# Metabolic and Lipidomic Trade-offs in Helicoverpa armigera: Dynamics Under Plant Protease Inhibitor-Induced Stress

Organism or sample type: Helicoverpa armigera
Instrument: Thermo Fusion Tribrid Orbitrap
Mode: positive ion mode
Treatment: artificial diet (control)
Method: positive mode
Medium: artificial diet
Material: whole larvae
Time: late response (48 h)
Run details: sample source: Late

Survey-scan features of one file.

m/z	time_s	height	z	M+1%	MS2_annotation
856.5620	106	1.2e6	1	52
468.3051	108	6.8e6	1	22
480.3050	110	1.7e6	1	27
339.2480	110	1.3e6	1	18
506.3206	112	9.1e6	1	29
316.3186	112	5.9e6	1	21
357.2721	112	2.0e6	1	22
300.2874	117	2.3e6	1	22
494.3209	119	6.2e7	1	26
516.3025	119	6.6e6	1	26
532.2763	119	1.8e6	1	26
452.2746	121	3.4e6	1	23
301.1388	122	2.1e6	1	17
349.2324	124	1.1e6	1	21
317.2064	126	1.1e6	1	19
351.2482	128	5.4e6	1	21
311.2564	130	2.0e6	1	24
277.2149	130	1.9e6	1	17	C18H29O2+
485.2872	130	1.3e6	1	31
502.3142	130	1.1e6	-	-
542.3217	132	4.4e7	1	29
558.2958	132	8.9e6	1	31
482.3233	132	2.8e6	1	30
836.5412	132	2.2e6	-	-
295.2255	132	1.9e6	1	15
202.0777	132	1.3e6	-	-
610.3093	132	1.2e6	-	-
329.2671	132	1.1e6	-	-
1061.6552	133	9.8e6	1	59
1013.6581	133	1.6e6	1	71
1062.1576	133	1.3e6	-	-
520.3405	135	1.2e9	1	29
502.3294	135	3.3e6	1	34
521.3195	135	2.6e6	1	19
1051.1605	135	1.6e6	2	70
1020.6117	135	1.5e6	-	-
1039.6730	137	6.9e7	1	58
478.2931	138	1.6e8	1	26
997.6260	138	3.2e7	1	52
955.5794	138	9.3e6	1	55
337.2738	140	6.9e6	1	21	C21H37O3+
521.3325	140	3.8e6	-	-
351.3370	140	1.6e6	1	24
524.2979	145	3.6e6	1	28	C24H46NO9P [M+H]+
424.3423	145	3.6e6	1	24	C25H46NO4+
500.2753	145	2.3e6	1	27	C23H44NNaO7P+
504.3242	147	7.1e6	1	31
409.3062	149	1.1e7	1	28	C23H41N2O4+
487.2975	149	1.3e6	1	32
1019.6085	151	2.9e6	-	-
508.3402	154	4.6e6	1	27
374.3630	159	5.1e6	1	22	C22H48NO3+
849.6700	159	1.1e6	1	46
330.3368	161	7.2e7	1	21	C20H44NO2+
532.3555	166	1.1e6	1	31
496.3404	177	7.8e7	1	27	C24H51NO7P+
286.3105	177	3.7e6	1	18
534.2961	177	1.6e6	1	22
814.5578	177	1.4e6	1	47
518.3226	179	9.5e6	1	26	C24H50NNaO7P+
356.3524	183	1.8e7	1	24
457.4003	186	1.8e6	1	24	C26H53N2O4+
400.3422	190	6.3e6	1	30	CAR 16:0, C23H45NO4 [M+H]+
385.3061	191	6.6e6	1	25	Gln-C16:0, C21H40N2O4 [M+H]+
342.3731	191	1.3e6	1	25	C22H48NO+
407.2882	191	1.2e6	1	18
544.3377	193	3.1e7	1	27	C26H52NO7P [M+Na]+
560.3116	193	4.1e6	1	29
612.3252	193	1.6e6	1	29
1065.6864	195	9.6e6	1	58	C52H104N2NaO14P2+
805.0121	195	2.7e6	2	74
522.3562	197	7.9e8	1	28	C26H53NO7P+
1017.6888	197	2.8e6	1	66
1066.1883	197	1.7e6	1	25
523.3350	197	1.6e6	-	-
1054.6923	197	1.1e6	2	97
1043.7041	199	3.8e7	1	61	C52H105N2O14P2+
454.2931	199	4.4e6	1	21	LPE 16:0, C21H44NO7P [M+H]+
522.3797	199	2.9e6	-	-
504.3455	199	2.4e6	1	26
522.3263	199	2.1e6	-	-
975.6420	199	1.0e6	1	52
1001.6575	200	1.0e7	1	55
480.3088	202	6.7e7	1	26	LPE 18:1, C23H46NO7P [M+H]+
339.2894	202	3.5e6	1	21	C21H39O3+
959.6108	202	2.4e6	1	51
1023.6397	204	2.4e6	1	59
502.2912	205	1.9e6	-	-	C23H46NNaO7P+
426.3580	211	8.4e6	1	25	CAR 18:1, C25H47NO4 [M+H]+
433.3039	213	1.5e6	1	25
411.3219	214	8.4e6	1	25	C23H43N2O4+
485.2901	218	1.5e7	1	32	C29H41O6+
1006.6391	218	4.6e6	1	63
309.2425	218	1.6e6	1	27
502.3167	220	1.2e7	1	33	C29H44NO6+
548.3714	222	4.0e6	1	32
1028.6211	222	2.4e6	1	59
324.2898	229	2.0e6	1	21
510.3559	231	1.9e6	1	28
507.2722	243	4.8e6	1	32
523.2459	243	2.7e6	1	31
530.3479	243	1.6e6	1	36	C31H48NO6+
531.2746	251	1.7e6	1	37
548.3013	251	1.1e6	1	34
352.3213	259	1.1e6	1	24	C22H42NO2+
402.3945	261	2.3e6	1	25	C24H52NO3+
358.3683	265	4.1e7	1	25	C22H48NO2+
534.4522	267	2.7e6	1	36	C33H60NO4+
377.2664	274	1.2e6	1	22
311.2582	281	2.7e6	1	20	C19H35O3+
314.3420	285	1.6e6	1	21
315.2531	288	1.7e7	1	21	Dibutyl sebacate, C18H34O4 [M+H]+
337.2350	288	8.4e6	1	20
259.1905	288	2.1e6	1	16
360.3109	288	1.1e6	1	20
695.3928	295	2.6e6	1	41
682.3637	295	1.1e6	1	38
679.4188	297	6.6e6	1	42
659.2880	297	2.4e6	1	36
674.4637	299	1.0e7	1	44
654.3329	299	1.0e7	1	37
637.3062	299	2.2e6	1	39
428.3736	301	4.9e6	1	27
427.3034	303	5.6e6	1	24
550.3873	303	2.8e6	1	31	C28H57NO7P+
387.3107	303	1.1e6	1	23	C22H43O5+
326.3055	308	2.4e6	1	21
372.3474	308	1.2e6	1	22	C22H46NO3+
524.3717	312	2.0e7	1	29	LPC 18:0, C26H54NO7P [M+H]+
546.3536	312	4.9e6	1	30	C26H54NNaO7P+
482.3246	314	1.9e6	1	24
601.3718	315	4.1e6	1	37
596.4166	317	3.5e6	1	35
563.3496	323	1.6e6	1	31
428.4100	332	5.5e6	1	29	C26H54NO3+
353.2664	337	5.8e6	1	20
313.2738	341	1.2e6	1	20	C19H37O3+
532.4002	345	1.0e7	1	36	C32H54NO5+
437.3416	345	6.9e6	1	33
455.3522	345	5.9e6	1	32
537.3554	350	5.6e6	1	34
640.4789	350	2.1e6	-	-
523.3763	354	3.8e7	1	36
545.4317	354	2.4e6	1	39
379.2820	354	1.5e6	1	24
423.3625	356	4.5e7	1	34
441.3729	356	1.5e7	1	33	C30H49O2+
405.3518	356	9.8e6	1	32	C30H45+
518.4210	356	5.8e6	1	35	C32H56NO4+
501.3942	356	3.6e6	1	37	C32H53O4+
483.3836	356	1.3e6	1	39	C32H51O3+
273.2213	356	1.3e6	1	21
546.4521	357	1.5e6	1	36
466.3295	357	1.4e6	1	26	C23H48NO6P [M+H]+
624.4841	361	2.0e6	1	41	C36H66NO7+
408.3086	367	1.2e6	1	25
521.3606	385	3.4e6	1	34
516.4053	385	3.1e6	1	37	C32H54NO4+
421.3468	385	1.9e6	1	32
537.3919	394	1.6e6	1	37
565.3651	396	1.7e6	1	34
455.3349	411	6.2e6	1	27
406.3294	425	1.1e6	1	24	C23H45NNaO3+
816.5760	427	1.5e6	1	51
439.3184	431	1.0e7	1	30	C27H44NaO3+
455.2930	431	1.8e6	1	26
434.3634	433	3.1e7	1	29	C27H48NO3+
456.4415	433	3.0e7	1	31	C28H58NO3+
357.3154	433	1.4e7	1	26	C25H41O+
339.3048	433	4.6e6	1	26	C25H39+
374.3419	433	1.1e6	1	29	C25H44NO+
381.2977	442	8.7e6	1	23
739.6067	442	2.0e6	1	46
1036.6915	442	1.7e6	1	61
391.2845	464	2.6e6	1	26
925.5211	464	1.6e6	1	52
413.2664	464	1.1e6	1	24
448.3788	471	1.3e6	1	30	C28H50NO3+
371.3157	473	1.7e6	1	24	Di(2-ethylhexyl) adipate, C22H42O4 [M+H]+
818.5915	484	1.1e6	1	50
528.4991	491	1.5e6	1	36	C32H66NO4+
591.4603	508	2.3e6	1	38	C34H64NaO6+
615.4603	508	2.1e6	1	40	C36H64NaO6+
610.5048	508	1.5e6	1	36	C36H68NO6+
763.5342	508	1.5e6	1	50
484.4731	510	9.0e7	1	33	C30H62NO3+
617.4761	510	3.6e6	1	39
632.3953	510	1.5e6	1	46
800.5816	510	1.2e6	1	51
586.5048	510	1.1e6	1	38	C34H68NO6+
758.5796	510	1.1e6	1	47
506.4547	512	1.0e6	1	32
360.3238	513	3.9e6	1	23
697.6590	513	1.3e6	1	47
675.6773	515	2.9e7	1	48	C44H87N2O2+
338.3419	517	2.1e7	1	24	C22H44NO+
934.6414	517	1.8e7	1	61
939.5964	517	3.1e6	1	63
429.3731	519	1.5e6	1	36	C29H49O2+
431.1791	524	2.6e7	1	28
798.5654	524	1.4e6	1	48	C44H81NO9P+
784.4922	534	1.1e6	1	50	C45H71NO8P+
381.3729	535	1.5e6	1	27	C25H49O2+
556.5305	541	2.2e6	1	35	C34H70NO4+
612.5205	545	2.3e6	1	40	C36H70NO6+
577.4832	552	1.5e6	1	37	C36H65O5+
617.4759	552	1.4e6	1	38	C36H66NaO6+
502.4261	554	2.5e7	1	36	C32H56NO3+
507.3811	554	6.6e6	1	33
425.3780	554	3.1e6	1	31
407.3674	554	1.5e6	1	31	C30H47+
778.5390	556	2.0e6	1	52	C44H76NO8P [M+H]+
702.5077	556	1.4e6	1	43	PC 30:2, C38H72NO8P [M+H]+
523.3553	556	1.3e6	1	36
530.4572	556	1.1e6	1	38	C34H60NO3+
670.4687	559	2.4e6	1	43
556.5307	563	4.9e6	1	37	C34H70NO4+
800.5811	565	2.8e6	1	47
774.5655	567	1.3e6	1	46
673.5285	570	6.4e6	1	41	SM 32:2;O2, C37H73N2O6P [M+H]+
673.5042	572	1.2e6	1	46
788.5444	578	1.1e6	1	45	C42H79NO10P+
729.5268	578	1.0e6	1	21
512.5045	580	5.0e8	1	35	C32H66NO3+
534.4860	580	3.3e6	1	37	C32H65NNaO3+
689.5470	581	1.3e6	1	42
512.4831	583	2.7e6	-	-
754.5390	585	8.2e6	1	43
804.5548	585	4.3e6	1	52
760.4898	589	1.2e6	1	48	C41H72NNaO8P+
738.5078	590	1.2e7	1	47	PE 36:5, C41H72NO8P [M+H]+
431.3523	590	3.6e6	1	32	C28H47O3+
633.4970	590	1.9e6	1	38
447.3472	590	1.3e6	1	27
575.4670	592	1.1e6	1	40
780.5553	594	1.1e8	1	48	C44H78NO8P [M+H]+
802.5367	594	1.4e7	1	47	C44H78NO8P [M+Na]+
870.5244	594	1.7e6	1	51
852.5610	594	1.6e6	1	53	PI 34:2, C43H79O13P [M+NH4]+
675.5445	596	3.3e7	1	40	SM 32:1;O2, C37H75N2O6P [M+H]+
697.5265	596	5.0e6	1	40	C37H75N2NaO6P+
592.4939	596	2.1e6	1	39	C36H66NO5+
631.4918	596	1.1e6	1	48
409.4043	598	2.3e6	1	26	C27H53O2+
728.5236	598	2.3e6	-	-	PC 32:3, C40H74NO8P [M+H]+
584.5619	600	1.9e6	1	39	C36H74NO4+
538.5200	600	1.1e6	1	36	C34H68NO3+
764.5445	608	2.5e6	1	42	PG 34:2, C40H75O10P [M+NH4]+
704.5233	608	1.6e6	1	41	C38H74NO8P [M+H]+
687.5443	608	1.1e6	1	46	C38H75N2O6P [M+H]+
717.5550	609	7.1e6	1	44
650.5362	609	1.7e6	1	44	C39H68O6 [M+NH4]+
655.4916	609	1.4e6	1	46
878.5764	609	1.1e6	1	49	PI 36:3, C45H81O13P [M+NH4]+
596.5257	611	2.8e6	1	44	C36H70NO5+
579.4990	611	2.5e6	1	36	C36H67O5+
429.3730	611	2.2e6	1	32	C29H49O2+
768.5546	613	6.9e6	1	47
698.4999	613	2.1e6	1	47
786.5284	613	1.1e6	1	52	PS 36:3, C42H76NO10P [M+H]+
742.5391	615	3.3e6	1	48	C41H76NO8P [M+H]+
526.5199	617	1.9e6	1	41	C33H68NO3+
752.5212	619	2.9e6	1	47	C40H76NO8P [M+Na]+
601.4810	619	2.8e6	1	46
730.5392	621	3.3e7	1	43	C40H77NO8P+
561.4883	621	3.7e6	1	36	C36H65O4+
396.4202	621	2.5e6	1	32
677.5609	621	2.3e6	1	44	SM 32:0;O2, C37H77N2O6P [M+H]+
764.5229	621	1.4e6	1	64
445.3679	621	1.2e6	1	23
714.5076	622	2.9e7	1	44	PE 34:3, C39H72NO8P [M+H]+
762.5049	622	6.6e6	1	46	C41H74NO8P [M+Na]+
778.5367	622	6.0e6	1	49
659.5125	622	3.5e6	1	39
568.4941	622	3.0e6	1	34	C34H66NO5+
802.5967	622	2.1e6	1	50	C44H85NO9P+
736.4897	622	1.5e6	1	48	C39H72NO8P [M+Na]+
784.4873	622	1.2e6	1	41
599.4653	622	1.1e6	1	39
740.5235	624	1.2e8	1	45	PE 36:4, C41H74NO8P [M+H]+
756.5547	624	1.2e8	1	47
806.5707	626	5.8e6	1	50
551.4676	626	3.4e6	1	41	C34H63O5+
689.5598	628	5.5e6	1	41
584.5617	628	1.9e6	-	-	C36H74NO4+
585.5652	628	1.3e6	-	-
782.5375	630	7.0e6	1	56
854.5775	630	1.1e6	1	55	PI 34:1, C43H81O13P [M+NH4]+
719.5711	631	5.4e6	1	39	C39H79N2O7P [M+H]+
577.4833	631	4.2e6	1	34	C36H65O5+
782.5710	633	1.1e9	1	48
701.5598	633	4.8e7	1	41	C39H77N2O6P [M+H]+
594.5097	633	7.1e6	1	34	C36H68NO5+
783.5300	633	3.4e6	1	22
805.0544	633	3.1e6	1	21
702.5076	633	1.7e6	1	35	C38H72NO8P [M+H]+
718.5390	633	1.2e6	1	50
793.5588	635	2.0e6	2	111
782.5044	635	1.4e6	1	57
295.2268	635	1.3e6	-	-	C18H31O3+
1184.3418	636	2.5e6	2	100
732.5741	636	1.6e6	1	37
1195.3327	636	1.2e6	1	106
731.5709	642	3.0e6	-	-
880.5917	643	7.1e6	1	56	PI 36:2, C45H83O13P [M+NH4]+
766.5597	643	2.4e6	1	35	C40H77O10P [M+NH4]+
863.5664	643	1.8e6	1	49	C45H83O13P [M+H]+
661.5285	645	2.0e7	1	40	C36H74N2O6P+
1194.8193	645	5.1e6	1	78
626.5361	645	2.0e6	1	62	C37H72NO6+
723.5412	645	1.4e6	-	-	C39H77N2NaO6P+
606.5098	645	1.4e6	1	27
796.5933	645	1.3e6	1	61
683.5108	645	1.3e6	1	43	C36H73N2NaO6P+
820.5270	645	1.2e6	1	51
540.5579	645	1.2e6	-	-
804.5520	647	4.3e7	1	50
744.5545	647	3.2e7	1	46	C41H78NO8P [M+H]+
690.5078	647	8.1e6	1	40
652.5518	647	6.6e6	1	47
510.4884	647	2.9e6	1	34
563.5039	647	2.3e6	1	32
581.5145	647	2.2e6	1	35	C36H69O5+
872.5389	647	2.1e6	1	49
532.4706	647	2.1e6	1	33
728.5240	647	1.8e6	1	54
657.5070	647	1.6e6	1	45
612.5933	647	1.2e6	1	54
540.5357	649	3.2e8	1	37	C34H70NO3+
534.4886	649	2.9e6	1	44
766.5369	649	2.5e6	1	58	C41H78NO8P [M+Na]+
603.4965	649	1.7e6	1	33
492.4780	649	1.7e6	1	38
574.4812	649	1.3e6	-	-
562.5176	649	1.1e6	-	-
770.5705	650	2.9e7	1	47	C43H81NO8P+
792.5516	650	2.7e6	-	-	C43H80NO8P [M+Na]+
721.5867	650	1.9e6	1	53
599.4653	650	1.6e6	1	37
429.3731	650	1.5e6	1	28	C29H49O2+
788.5438	652	4.5e6	1	46	PS 36:2, C42H78NO10P [M+H]+
808.5859	652	2.5e6	1	47
724.5287	652	2.3e6	1	34	C41H74NO7P [M+H]+
703.5397	652	1.4e6	1	43
716.5235	654	2.2e8	1	43	PE 34:2, C39H74NO8P [M+H]+
738.5054	654	8.5e6	1	41	C39H74NO8P [M+Na]+
706.5392	654	2.7e6	1	40	PC 30:0, C38H76NO8P [M+H]+
566.5512	654	2.0e6	1	45	C36H72NO3+
575.5039	654	1.6e6	1	33
725.5577	656	4.6e6	1	35
804.6132	656	1.3e6	1	60
716.4937	656	1.1e6	1	55
703.5758	658	1.6e8	1	43
742.5391	659	2.0e8	1	44	PE 36:3, C41H76NO8P [M+H]+
764.5207	659	5.8e6	1	45	C41H76NO8P [M+Na]+
733.5847	661	2.5e6	1	57
754.5363	661	1.8e6	1	55
610.5413	661	1.2e6	1	42
593.5144	661	1.1e6	-	-
732.5547	663	8.7e7	1	44
715.5761	663	3.8e6	1	51	SM 35:2;O2, C40H79N2O6P [M+H]+
745.5479	663	2.8e6	1	15
628.5518	663	1.3e6	1	36
745.5857	664	2.8e7	1	45
758.5705	666	6.9e8	1	46	C42H81NO8P+
780.5532	666	1.4e7	1	46
654.5673	668	1.3e6	1	55	C39H72O6 [M+NH4]+
769.5609	668	1.3e6	-	-
882.6090	670	1.5e6	1	52	PI 36:1, C45H85O13P [M+NH4]+
784.5532	671	6.5e6	1	46
784.6298	671	6.3e6	1	45
785.5458	671	3.2e6	1	28
687.5445	671	3.0e6	1	40
784.5315	671	2.5e6	1	57
518.4936	671	1.9e6	1	43	C34H64NO2+
783.0728	671	1.8e6	1	25
798.6097	671	1.5e6	1	66
784.5865	673	1.1e9	1	48
1174.8600	673	1.5e6	1	55
758.6031	675	2.8e6	-	-
705.5930	676	3.8e6	1	50	SM 34:0;O2, C39H81N2O6P [M+H]+
1185.8511	676	1.6e6	-	-
730.5389	678	7.0e6	1	49	C40H77NO8P+
784.5439	678	6.5e6	-	-
795.5767	678	2.1e6	2	92
1174.3585	678	1.4e6	1	92
596.5252	678	1.1e6	1	48
806.5676	681	2.4e7	1	44
612.5932	681	1.5e6	1	42	C38H78NO4+
793.5582	681	1.1e6	2	117
1185.3488	681	1.1e6	1	91
700.5286	683	1.8e6	1	35	PE O-34:3, C39H74NO7P [M+H]+
807.0701	683	1.6e6	1	24
874.5564	683	1.2e6	1	57
718.5390	687	8.0e7	1	43	C39H77NO8P+
747.5734	687	8.3e6	1	26
810.6017	687	7.8e6	1	48	C46H84NO8P [M+H]+
740.5217	687	3.4e6	1	51	C39H76NO8P [M+Na]+
582.5097	687	2.7e6	1	37
750.5446	687	2.0e6	1	47	C43H77NO7P+
